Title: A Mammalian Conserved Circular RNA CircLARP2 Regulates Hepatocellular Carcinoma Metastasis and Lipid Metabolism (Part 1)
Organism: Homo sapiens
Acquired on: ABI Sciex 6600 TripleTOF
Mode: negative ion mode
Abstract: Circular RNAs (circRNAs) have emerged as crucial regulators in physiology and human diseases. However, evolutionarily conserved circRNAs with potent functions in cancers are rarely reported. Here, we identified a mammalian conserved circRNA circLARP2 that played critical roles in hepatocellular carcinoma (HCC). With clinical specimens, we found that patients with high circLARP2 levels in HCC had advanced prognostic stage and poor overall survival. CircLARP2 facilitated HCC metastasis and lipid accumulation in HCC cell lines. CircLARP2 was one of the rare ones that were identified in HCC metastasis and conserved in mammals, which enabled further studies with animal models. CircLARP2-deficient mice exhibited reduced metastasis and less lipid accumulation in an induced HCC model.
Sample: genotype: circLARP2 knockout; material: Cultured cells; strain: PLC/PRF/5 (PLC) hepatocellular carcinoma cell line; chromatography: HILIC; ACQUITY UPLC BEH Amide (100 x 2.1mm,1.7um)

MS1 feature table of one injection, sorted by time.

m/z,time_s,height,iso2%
172.992,97,3.3e3,-
134.895,97,3.1e3,-
412.009,97,2.3e3,-
114.935,97,2.3e3,-
167.052,97,2.1e3,-
297.085,97,2.0e3,-
334.052,97,1.8e3,-
352.040,97,1.7e3,-
434.991,97,1.0e3,-
391.003,97,5.2e3,32
332.059,97,4.6e3,-
71.050,97,2.3e3,-
491.086,97,2.2e3,-
482.296,97,1.5e3,-
385.251,97,1.1e3,-
159.064,98,3.9e3,-
135.971,98,3.5e3,-
366.121,98,3.1e3,-
122.975,98,2.7e3,-
146.024,98,1.5e3,-
687.543,98,1.4e3,-
164.034,98,1.4e3,-
136.891,98,1.3e3,-
148.040,99,5.9e3,-
116.043,99,4.4e3,-
213.050,99,2.2e3,-
527.077,99,1.7e3,-
883.530,99,1.7e3,-
241.068,99,1.2e3,-
250.051,99,1.2e3,-
457.035,99,1.0e3,-
296.079,100,7.3e3,-
356.047,100,5.1e3,-
139.076,100,3.1e3,-
356.103,100,2.3e3,-
152.035,100,1.7e3,-
197.042,100,1.5e3,-
819.591,100,1.5e3,-
256.236,100,1.4e3,-
158.127,100,1.3e3,-
167.056,100,1.2e3,-
517.161,100,1.1e3,-
253.069,100,3.1e3,-
138.019,100,2.4e3,-
357.113,100,2.1e3,-
284.086,100,2.0e3,-
447.122,100,1.7e3,-
513.061,100,1.2e3,-
138.055,101,4.6e3,-
169.069,101,3.3e3,-
185.154,101,3.0e3,-
248.974,101,3.0e3,-
227.201,101,1.2e3,-
254.080,101,1.1e3,-
137.027,101,1.1e3,-
62.986,101,1.0e3,-
183.066,102,8.9e3,-
746.514,102,1.8e3,-
147.033,102,1.7e3,-
341.086,102,1.6e3,-
170.995,102,1.5e3,-
438.029,102,5.6e3,-
134.893,102,2.4e3,-
745.563,102,1.6e3,-
770.571,102,1.4e3,-
172.993,103,2.6e3,-
183.139,103,1.8e3,-
183.004,103,1.3e3,-
187.017,103,1.3e3,-
407.258,104,4.1e3,-
356.051,104,3.9e3,-
281.103,104,2.6e3,-
293.139,104,2.4e3,-
157.086,104,2.3e3,-
219.175,104,1.5e3,-
328.231,104,1.0e3,-
136.040,104,1.0e3,-
143.107,104,3.6e3,-
151.060,104,2.3e3,-
89.024,104,1.7e3,-
155.060,104,1.1e3,-
122.061,105,3.9e3,-
135.971,105,3.0e3,-
149.025,105,2.5e3,-
485.134,105,1.1e3,-
171.060,105,1.1e3,-
391.002,106,3.3e3,-
770.577,106,2.2e3,-
220.145,106,1.9e3,-
145.050,106,1.4e3,-
171.101,106,1.2e3,-
213.014,106,1.1e3,-
367.117,106,1.1e3,-
75.009,106,1.0e3,-
213.183,106,1.0e3,-
130.060,106,6.0e3,-
281.098,107,1.8e3,-
438.025,108,4.8e3,15
114.935,108,1.6e3,-
265.145,108,1.4e3,-
377.030,108,1.0e3,-
501.214,108,1.1e3,-
155.062,109,1.4e3,-
151.038,110,1.1e3,-
248.970,111,2.6e3,-
791.558,111,2.0e3,-
146.965,112,2.6e3,-
233.154,112,2.1e3,-
367.113,112,1.6e3,-
227.066,112,1.3e3,-
415.092,112,1.1e3,-
146.024,113,1.5e3,-
714.504,113,1.4e3,-
250.054,113,1.7e3,-
747.519,114,2.4e3,-
147.030,114,1.6e3,-
118.029,114,1.1e3,-
132.048,115,5.2e3,-
218.067,115,3.6e3,-
172.991,115,2.3e3,-
883.538,115,1.6e3,-
63.962,115,1.4e3,-
250.144,115,1.4e3,-
169.096,115,1.4e3,-
415.098,115,1.2e3,-
149.024,115,2.1e3,-
447.126,115,2.0e3,-
122.975,115,1.6e3,-
135.045,117,5.0e3,-
748.529,117,1.7e3,-
722.513,117,1.5e3,-
155.062,118,1.4e3,-
265.149,118,1.4e3,-
722.519,118,1.2e3,-
111.019,118,1.0e3,-
169.071,118,2.6e3,-
144.045,118,2.4e3,-
171.057,118,1.3e3,-
427.299,118,1.2e3,-
885.549,120,2.2e3,-
179.035,120,1.5e3,-
768.555,120,1.1e3,-
764.534,121,1.6e3,-
169.098,121,1.6e3,-
762.525,121,1.7e3,-
788.539,122,1.4e3,-
761.583,122,1.1e3,-
792.550,123,1.7e3,-
399.269,123,1.5e3,-
762.510,123,1.4e3,-
767.543,123,1.1e3,-
128.050,123,1.9e3,-
183.139,123,1.6e3,-
183.004,123,1.1e3,-
766.524,124,1.9e3,-
411.266,124,1.0e3,-
130.065,125,3.9e3,-
794.549,125,2.0e3,-
203.032,125,1.9e3,-
265.046,125,1.8e3,-
399.264,125,1.4e3,-
852.579,125,1.1e3,-
135.970,126,2.2e3,-
171.061,126,1.7e3,-
884.535,126,1.0e3,-
477.110,126,2.3e3,-
820.593,126,1.8e3,-
137.082,126,1.5e3,-
880.610,126,1.4e3,-
886.554,126,1.2e3,-
265.149,126,1.1e3,-
385.251,127,3.4e3,-
77.039,127,3.3e3,-
173.117,127,2.5e3,-
817.583,127,1.8e3,-
790.561,128,7.9e3,-
249.061,128,2.4e3,-
509.136,129,1.6e3,-
688.493,129,1.5e3,-
423.076,129,2.4e3,-
387.098,129,1.4e3,-
174.055,129,1.1e3,-
450.094,130,7.5e3,9
250.054,130,3.4e3,8
301.160,130,2.5e3,-
753.226,130,1.3e3,-
94.980,131,2.3e3,-
169.097,131,2.2e3,-
255.115,131,2.1e3,-
764.541,131,1.8e3,-
428.110,131,1.4e3,-
87.009,132,3.2e3,-
199.169,132,1.5e3,-
228.163,132,1.4e3,-
291.097,132,1.4e3,-
393.047,132,1.6e3,-
228.159,132,1.4e3,-
227.202,132,1.1e3,-
415.093,133,5.5e3,11
721.200,133,3.3e3,17
